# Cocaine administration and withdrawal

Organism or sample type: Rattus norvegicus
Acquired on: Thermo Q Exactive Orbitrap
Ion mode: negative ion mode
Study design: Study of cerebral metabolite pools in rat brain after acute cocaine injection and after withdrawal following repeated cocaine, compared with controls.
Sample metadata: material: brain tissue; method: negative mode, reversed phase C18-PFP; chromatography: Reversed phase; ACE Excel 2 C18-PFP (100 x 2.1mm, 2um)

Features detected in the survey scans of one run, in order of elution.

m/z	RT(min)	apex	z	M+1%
811.2	1.55	3.6e4	1	40
567.3	1.55	1.5e4	-	-
451.1	1.55	1.1e4	-	-
503.2	1.55	1.1e4	-	-
294.1	1.55	9.8e3	-	-
833.1	1.55	8.1e3	1	58
305.2	1.55	7.8e3	-	-
228.1	1.55	7.4e3	-	-
663.1	1.55	6.6e3	1	35
972.9	1.55	6.0e3	-	-
835.1	1.56	1.4e4	1	52
736.2	1.56	6.7e3	-	-
719.2	1.56	6.0e3	-	-
135.0	1.57	4.4e4	1	4
330.1	1.57	2.3e4	1	26
544.0	1.57	6.6e3	1	30
301.1	1.57	6.5e3	-	-
309.1	1.57	5.0e3	-	-
825.1	1.58	1.4e4	1	41
865.7	1.58	1.2e4	1	29
557.2	1.58	1.1e4	1	40
697.1	1.58	4.0e4	1	37
859.0	1.58	6.4e3	-	-
827.3	1.58	6.1e3	-	-
244.2	1.58	5.9e3	-	-
567.1	1.59	2.4e4	1	23
229.1	1.59	1.4e4	1	13
393.2	1.59	1.2e4	-	-
264.2	1.59	7.3e3	1	21
372.2	1.60	2.8e4	1	22
369.2	1.60	2.0e4	1	20
664.0	1.60	1.3e4	1	56
591.2	1.60	8.7e3	1	56
753.0	1.60	7.4e3	1	61
971.6	1.60	7.2e3	1	31
656.0	1.60	5.4e3	-	-
945.9	1.61	1.4e4	1	40
753.1	1.61	6.2e3	1	73
651.9	1.61	6.1e3	-	-
695.0	1.61	3.2e4	1	28
977.7	1.61	2.9e4	1	41
849.1	1.61	2.5e4	1	28
327.9	1.61	1.1e4	-	-
435.2	1.61	7.7e3	-	-
243.2	1.61	7.4e3	-	-
694.3	1.61	6.5e3	-	-
288.2	1.61	5.4e3	-	-
259.2	1.62	3.2e4	1	12
768.9	1.62	1.6e4	1	33
825.0	1.62	1.5e4	-	-
895.9	1.62	1.4e4	1	39
870.2	1.62	1.1e4	1	53
126.1	1.62	7.4e3	-	-
486.0	1.62	6.8e3	-	-
330.1	1.63	1.8e4	-	-
134.0	1.64	1.8e4	-	-
383.2	1.64	1.7e4	-	-
452.2	1.64	8.0e3	-	-
434.1	1.64	7.6e3	-	-
228.1	1.64	6.2e3	-	-
447.2	1.64	6.1e3	-	-
187.1	1.64	5.0e3	-	-
251.1	1.65	1.6e4	-	-
393.1	1.65	1.5e4	-	-
217.1	1.65	9.6e3	-	-
454.2	1.65	1.4e4	1	35
543.3	1.65	1.2e4	-	-
677.3	1.65	1.1e4	1	47
419.2	1.65	1.0e4	-	-
445.2	1.65	8.7e3	1	31
325.2	1.65	8.5e3	-	-
245.1	1.65	7.1e3	-	-
590.1	1.65	6.6e3	-	-
185.1	1.65	6.0e3	-	-
344.0	1.66	4.1e4	1	26
158.1	1.66	2.8e4	-	-
255.2	1.66	1.4e4	-	-
542.2	1.66	8.6e3	-	-
436.3	1.66	6.9e3	-	-
386.2	1.66	5.5e3	-	-
316.1	1.67	1.2e4	-	-
619.0	1.67	9.6e3	1	47
274.1	1.68	4.4e4	1	11
164.1	1.68	2.7e4	-	-
437.3	1.68	6.6e3	-	-
157.0	1.68	4.5e4	-	-
192.0	1.68	9.9e3	-	-
544.1	1.68	9.4e3	-	-
350.2	1.68	6.6e3	-	-
438.3	1.68	5.4e3	-	-
209.4	1.68	5.2e3	-	-
421.1	1.68	5.2e3	-	-
475.2	1.69	1.3e4	1	30
269.1	1.69	1.2e4	-	-
137.0	1.69	8.4e3	-	-
175.1	1.69	5.9e3	-	-
466.2	1.69	5.1e3	-	-
259.1	1.70	2.4e4	1	15
176.1	1.70	2.4e4	1	16
250.1	1.70	2.0e4	-	-
400.2	1.70	1.8e4	-	-
933.4	1.70	1.8e4	1	53
399.2	1.70	6.5e3	-	-
227.2	1.71	2.7e4	-	-
395.1	1.71	8.6e3	-	-
635.3	1.71	7.6e3	-	-
565.1	1.71	5.3e3	-	-
160.0	1.72	1.9e4	-	-
739.0	1.72	1.1e4	-	-
761.2	1.72	8.2e3	1	46
467.0	1.72	7.0e3	-	-
244.2	1.72	6.8e3	-	-
239.1	1.72	6.6e3	-	-
229.2	1.72	6.6e3	-	-
257.1	1.73	3.4e4	-	-
256.3	1.73	1.3e4	-	-
263.1	1.73	1.1e4	-	-
281.2	1.73	8.6e3	-	-
262.2	1.73	5.9e3	-	-
303.1	1.73	5.6e3	-	-
258.2	1.74	2.0e4	-	-
401.2	1.74	1.1e4	1	23
636.4	1.74	8.9e3	-	-
125.0	1.74	8.2e3	-	-
388.1	1.74	6.7e3	-	-
754.5	1.74	5.5e3	-	-
400.1	1.75	1.7e4	-	-
212.1	1.75	6.2e3	-	-
251.2	1.75	5.1e3	-	-
410.2	1.76	4.3e4	1	18
549.2	1.76	1.0e4	-	-
469.3	1.76	8.0e3	-	-
550.2	1.76	6.0e3	1	56
468.1	1.76	5.9e3	-	-
383.1	1.76	2.0e4	1	17
217.1	1.76	6.1e3	-	-
131.1	1.77	2.3e4	-	-
562.2	1.77	1.2e4	-	-
559.1	1.77	5.5e3	-	-
267.1	1.78	2.2e4	-	-
531.3	1.78	5.7e3	-	-
620.1	1.78	5.2e3	-	-
313.1	1.79	4.2e4	-	-
208.1	1.79	3.1e4	-	-
541.9	1.79	1.2e4	-	-
543.9	1.79	8.3e3	1	37
301.0	1.79	7.0e3	-	-
187.2	1.79	6.8e3	-	-
257.0	1.80	4.2e4	-	-
361.2	1.80	5.8e3	-	-
374.1	1.80	5.1e3	-	-
684.2	1.80	1.9e4	1	29
458.3	1.80	1.4e4	1	33
662.0	1.80	1.2e4	1	48
215.1	1.80	6.4e3	-	-
200.2	1.80	5.5e3	-	-
661.8	1.81	2.4e4	-	-
130.1	1.81	1.7e4	-	-
977.1	1.81	1.7e4	1	61
782.2	1.81	5.2e3	-	-
207.0	1.82	4.5e4	-	-
902.1	1.82	3.2e4	1	24
609.3	1.82	2.7e4	1	33
202.2	1.82	2.5e4	1	17
390.1	1.82	1.3e4	-	-
922.2	1.82	1.2e4	1	62
593.3	1.82	7.7e3	-	-
623.3	1.82	6.7e3	-	-
600.0	1.82	6.4e3	-	-
522.2	1.82	6.4e3	-	-
916.2	1.82	6.0e3	1	32
366.2	1.82	6.0e3	-	-
607.1	1.83	3.7e4	1	38
395.1	1.83	2.0e4	1	17
705.1	1.83	8.5e3	-	-
712.1	1.84	8.0e3	1	49
652.8	1.84	1.9e4	-	-
419.2	1.84	1.7e4	1	20
153.1	1.84	6.6e3	-	-
443.2	1.85	1.3e4	-	-
187.1	1.85	8.6e3	-	-
444.2	1.85	8.0e3	1	44
759.0	1.85	5.5e3	-	-
374.1	1.85	5.1e3	-	-
436.3	1.86	1.8e4	1	19
593.0	1.86	1.7e4	1	30
240.0	1.86	1.3e4	-	-
341.0	1.86	1.0e4	1	30
615.3	1.86	7.0e3	1	56
454.2	1.87	1.1e4	1	28
270.1	1.87	9.2e3	1	27
566.7	1.87	6.7e3	1	33
549.3	1.87	6.4e3	-	-
537.4	1.87	5.4e3	-	-
352.1	1.87	1.5e4	1	24
286.1	1.87	1.1e4	-	-
536.2	1.87	8.3e3	-	-
582.0	1.88	5.2e3	1	53
411.1	1.89	3.9e4	1	22
381.2	1.89	7.9e3	-	-
541.9	1.89	6.4e3	-	-
356.1	1.90	1.3e4	1	20
492.2	1.90	9.9e3	1	48
287.1	1.90	5.2e3	-	-
453.3	1.91	1.8e4	-	-
241.1	1.91	6.0e3	-	-
285.0	1.91	5.2e3	-	-
551.2	1.91	1.7e4	1	40
913.6	1.91	1.3e4	-	-
526.3	1.91	9.4e3	-	-
331.1	1.91	8.9e3	-	-
239.1	1.91	7.3e3	-	-
332.2	1.91	7.2e3	-	-
986.3	1.92	6.0e3	1	57
315.2	1.92	5.8e3	-	-
487.9	1.92	5.0e3	-	-
715.4	1.93	3.7e4	1	34
345.1	1.93	3.7e4	1	17
540.4	1.93	3.2e4	1	35
218.1	1.93	3.1e4	-	-
215.1	1.93	2.1e4	-	-
385.3	1.93	2.0e4	1	31
231.2	1.93	2.0e4	1	27
617.3	1.93	1.3e4	1	59
596.3	1.93	1.1e4	1	51
240.2	1.93	1.1e4	-	-
560.3	1.93	9.8e3	-	-
387.3	1.93	9.5e3	-	-
476.2	1.93	8.3e3	-	-
619.3	1.93	7.2e3	1	61
793.1	1.93	6.8e3	-	-
230.1	1.93	6.7e3	-	-
792.2	1.93	6.5e3	-	-
154.1	1.93	6.4e3	-	-
988.3	1.93	6.3e3	-	-
364.2	1.93	6.1e3	-	-
360.3	1.93	5.5e3	-	-
405.2	1.93	5.5e3	-	-
592.3	1.93	5.3e3	-	-
867.6	1.93	5.3e3	-	-
187.2	1.93	2.1e4	-	-
245.2	1.93	1.8e4	-	-
344.2	1.93	1.3e4	-	-
367.3	1.93	1.2e4	-	-
170.3	1.93	1.1e4	-	-
506.1	1.93	9.0e3	-	-
940.1	1.93	7.2e3	1	84
384.3	1.93	7.0e3	-	-
744.3	1.93	6.9e3	-	-
413.2	1.93	6.9e3	-	-
730.4	1.93	5.8e3	-	-
539.3	1.93	5.7e3	-	-
256.2	1.93	5.7e3	-	-
826.2	1.93	5.4e3	-	-
298.1	1.93	5.4e3	-	-
254.0	1.94	1.2e4	-	-
377.1	1.94	9.7e3	-	-
314.2	1.94	9.3e3	-	-
647.1	1.94	8.1e3	-	-
572.3	1.94	6.3e3	-	-
375.2	1.94	6.0e3	1	40
707.3	1.94	5.4e3	-	-
745.3	1.94	5.3e3	-	-
918.2	1.94	5.3e3	1	69
933.5	1.94	5.2e3	1	88
917.3	1.94	5.2e3	-	-
746.2	1.94	5.2e3	-	-
293.2	1.95	2.3e4	1	23
691.3	1.95	1.4e4	-	-
210.0	1.95	1.4e4	1	19
524.3	1.95	1.3e4	-	-
259.1	1.95	8.2e3	-	-
337.1	1.95	8.0e3	-	-
192.1	1.95	7.5e3	-	-
438.2	1.95	7.0e3	-	-
369.1	1.96	3.2e4	1	37
322.2	1.96	2.1e4	-	-
698.5	1.96	2.1e4	-	-
351.2	1.96	1.5e4	-	-
326.2	1.96	9.4e3	-	-
703.1	1.96	8.4e3	-	-
167.1	1.96	7.5e3	-	-
888.9	1.96	7.5e3	-	-
532.4	1.96	6.4e3	-	-
474.0	1.96	5.8e3	-	-
900.2	1.96	5.3e3	-	-
328.1	1.96	5.2e3	-	-
272.2	1.96	5.2e3	-	-
536.1	1.96	1.7e4	-	-
518.3	1.96	1.7e4	-	-
147.1	1.96	1.4e4	-	-
449.1	1.96	1.1e4	-	-
721.2	1.96	1.0e4	-	-
976.9	1.96	9.9e3	-	-
722.3	1.96	9.7e3	1	58
675.3	1.96	9.6e3	1	39
349.2	1.96	8.8e3	-	-
335.2	1.96	7.9e3	-	-
556.3	1.96	7.9e3	-	-
388.3	1.96	7.7e3	-	-
868.3	1.96	7.1e3	-	-
869.4	1.96	7.1e3	-	-
246.2	1.96	6.5e3	-	-
201.1	1.96	6.4e3	-	-
389.1	1.96	6.3e3	-	-
424.1	1.96	6.1e3	-	-
264.1	1.96	5.7e3	-	-
557.3	1.96	5.5e3	-	-
284.2	1.96	5.4e3	-	-
574.2	1.96	5.2e3	-	-
806.2	1.96	5.1e3	-	-
263.2	1.96	5.1e3	-	-
862.1	1.96	5.1e3	-	-
217.0	1.97	4.6e4	-	-
258.3	1.97	1.0e4	-	-
459.2	1.97	9.1e3	-	-
870.5	1.97	7.8e3	1	50
222.1	1.97	7.1e3	-	-
888.1	1.97	6.2e3	-	-
798.2	1.97	5.7e3	-	-
710.0	1.97	5.7e3	-	-
711.1	1.97	5.6e3	-	-
358.1	1.98	3.7e4	1	22
431.1	1.98	2.4e4	1	21
963.9	1.98	1.1e4	-	-
652.9	1.98	7.5e3	-	-
279.2	1.98	7.0e3	-	-
893.2	1.98	5.9e3	1	57
219.2	1.98	5.7e3	-	-
453.2	1.99	1.1e4	-	-
430.2	1.99	9.7e3	-	-
454.2	1.99	9.3e3	1	40
361.2	1.99	7.6e3	-	-
350.1	1.99	7.1e3	-	-
312.1	1.99	5.7e3	-	-
304.1	2.00	3.4e4	1	16
134.0	2.00	2.4e4	-	-
533.1	2.00	1.5e4	1	33
541.3	2.00	9.7e3	1	43
545.2	2.00	7.5e3	-	-
278.2	2.00	6.9e3	-	-
301.2	2.00	5.8e3	-	-
555.2	2.00	5.1e3	-	-
283.2	2.00	1.2e4	-	-
877.5	2.00	5.4e3	-	-
822.4	2.01	1.7e4	-	-
680.3	2.01	1.5e4	-	-
186.1	2.01	7.9e3	-	-
410.2	2.01	5.1e3	-	-
690.3	2.01	5.1e3	-	-
194.1	2.02	2.2e4	-	-
694.5	2.02	1.4e4	1	31
477.2	2.02	8.8e3	1	29
725.2	2.02	5.8e3	-	-
345.1	2.03	4.3e4	1	17
251.1	2.03	1.3e4	-	-
592.2	2.03	1.1e4	1	42
313.1	2.04	2.5e4	-	-
331.0	2.04	5.7e3	-	-
590.3	2.04	5.1e3	-	-
178.1	2.05	1.7e4	-	-
311.1	2.05	1.2e4	-	-
833.5	2.05	5.1e3	-	-
810.3	2.06	2.0e4	1	53
602.3	2.06	8.3e3	-	-
406.2	2.06	7.8e3	1	39
425.2	2.06	7.6e3	-	-
832.1	2.06	6.0e3	-	-
411.2	2.07	1.8e4	-	-
438.1	2.07	1.5e4	1	32
173.0	2.07	1.5e4	1	12
179.0	2.07	1.5e4	1	14
776.1	2.07	9.2e3	-	-
257.2	2.07	7.1e3	-	-
494.1	2.07	6.9e3	-	-
728.4	2.07	6.4e3	-	-
616.3	2.07	6.4e3	-	-
116.0	2.07	6.2e3	-	-
754.1	2.07	3.5e4	1	37
777.1	2.07	2.8e4	1	65
540.2	2.07	2.0e4	1	48
776.5	2.07	1.7e4	-	-
564.0	2.07	6.8e3	1	45
556.1	2.07	6.3e3	-	-
182.0	2.08	2.5e4	-	-
138.1	2.08	5.1e3	-	-
549.2	2.09	3.4e4	1	28
680.3	2.09	2.3e4	1	37
315.1	2.09	1.2e4	-	-
571.2	2.09	7.1e3	1	48
217.1	2.09	6.2e3	1	23
502.0	2.09	6.1e3	-	-
702.2	2.09	5.5e3	-	-
129.1	2.10	1.3e4	-	-
420.3	2.10	5.6e3	1	33
455.2	2.10	5.5e3	-	-
395.2	2.11	1.4e4	-	-
859.1	2.11	1.3e4	-	-
434.1	2.11	1.1e4	-	-
220.2	2.11	8.3e3	-	-
